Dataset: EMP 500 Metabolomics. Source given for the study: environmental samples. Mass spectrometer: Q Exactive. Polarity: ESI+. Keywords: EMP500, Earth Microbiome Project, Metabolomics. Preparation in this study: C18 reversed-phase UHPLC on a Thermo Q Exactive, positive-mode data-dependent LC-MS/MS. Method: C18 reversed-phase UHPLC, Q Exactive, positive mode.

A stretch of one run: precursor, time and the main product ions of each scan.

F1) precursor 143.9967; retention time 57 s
56.9652 4
70.0129 2
71.0494 1
79.0180 16
84.9598 100
88.0231 10
99.0441 1
102.9702 23
109.0283 2
120.0235 2
120.9808 11
121.9660 2
122.0191 3
125.0231 1
125.9860 1
127.0388 2
138.9912 1
143.9969 2

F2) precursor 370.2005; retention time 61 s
87.0441 3
89.0597 7
92.0164 4
116.0945 2
124.0426 21
133.0858 3
134.0269 16
157.1087 1
163.0530 7
166.0533 5
195.0797 100
196.0821 2
205.0636 1
213.1221 1
293.1139 3
307.1310 22

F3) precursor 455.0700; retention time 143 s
241.0495 16
267.0284 60
269.0442 13
301.0258 12
305.0201 22
329.0208 23
331.0362 31
341.0653 11
347.0315 18
361.0107 100
361.0490 35
362.0141 10
377.0420 15
387.0265 11
393.0767 19
405.0372 31
419.0529 31
437.0634 32

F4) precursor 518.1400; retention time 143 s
89.0597 15
133.0858 11
267.0285 26
269.0441 8
305.0208 7
329.0206 9
331.0364 18
347.0312 17
361.0107 87
361.0492 21
362.0142 6
393.0364 35
393.0759 15
405.0374 7
419.0525 35
437.0633 100
438.0667 9
455.0730 6

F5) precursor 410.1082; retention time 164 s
271.0598 90
272.0628 3
285.0386 66
286.0430 3
289.0704 8
303.0495 12
324.0577 6
325.0701 100
326.0743 5
329.0218 5
331.0371 5
339.0497 62
340.0534 7
343.0812 91
344.0843 5
357.0601 52
361.0475 6
393.0733 6

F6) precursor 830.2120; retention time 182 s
97.0284 3
179.0335 6
275.2001 4
285.0384 46
285.0696 2
303.0484 7
339.0502 79
340.0538 4
351.2529 2
357.0605 100
358.0643 8
365.1911 3
365.2322 3
375.0702 20
440.2054 2
441.1973 14
487.0407 2
614.8958 2

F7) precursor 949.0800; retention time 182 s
201.0155 5
273.0365 10
373.0456 1
390.0483 2
403.0565 1
429.0321 1
431.0519 3
447.0437 1
449.0610 10
450.0629 2
451.0589 3
485.0372 100
486.0408 21
487.0347 88
488.0378 5

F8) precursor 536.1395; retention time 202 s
85.0285 3
267.0283 6
269.0441 3
285.0392 5
299.0542 21
321.0392 10
327.0865 3
335.0523 13
339.0503 10
353.0656 100
354.0685 8
361.0318 26
362.0352 2
371.0762 60
372.0795 5
379.0426 31
380.0449 3
487.0863 3

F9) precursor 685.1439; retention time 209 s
92.0494 1
108.0444 4
156.0113 13
156.0767 14
218.0229 3
245.1029 4
285.0387 16
286.0416 1
303.0492 3
311.0800 100
312.0826 7
339.0500 11
357.0605 4

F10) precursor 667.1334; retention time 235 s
92.0495 1
108.0443 6
156.0113 16
156.0767 21
218.0230 4
236.0333 2
245.1031 6
285.0386 25
286.0420 1
303.0489 5
311.0800 100
312.0830 5
339.0500 12
340.0527 1

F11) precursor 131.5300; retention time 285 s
72.9373 2
77.9988 7
86.0965 2
87.0041 100
88.0042 29
89.0020 5
96.0093 12
97.0095 21
98.0071 3
99.0137 4
100.0143 1
106.0149 1
110.0200 2
111.0202 2
113.9637 35
114.9668 1
115.9640 8
117.9596 1

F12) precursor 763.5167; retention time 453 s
59.0608 37
60.0448 11
101.0710 100
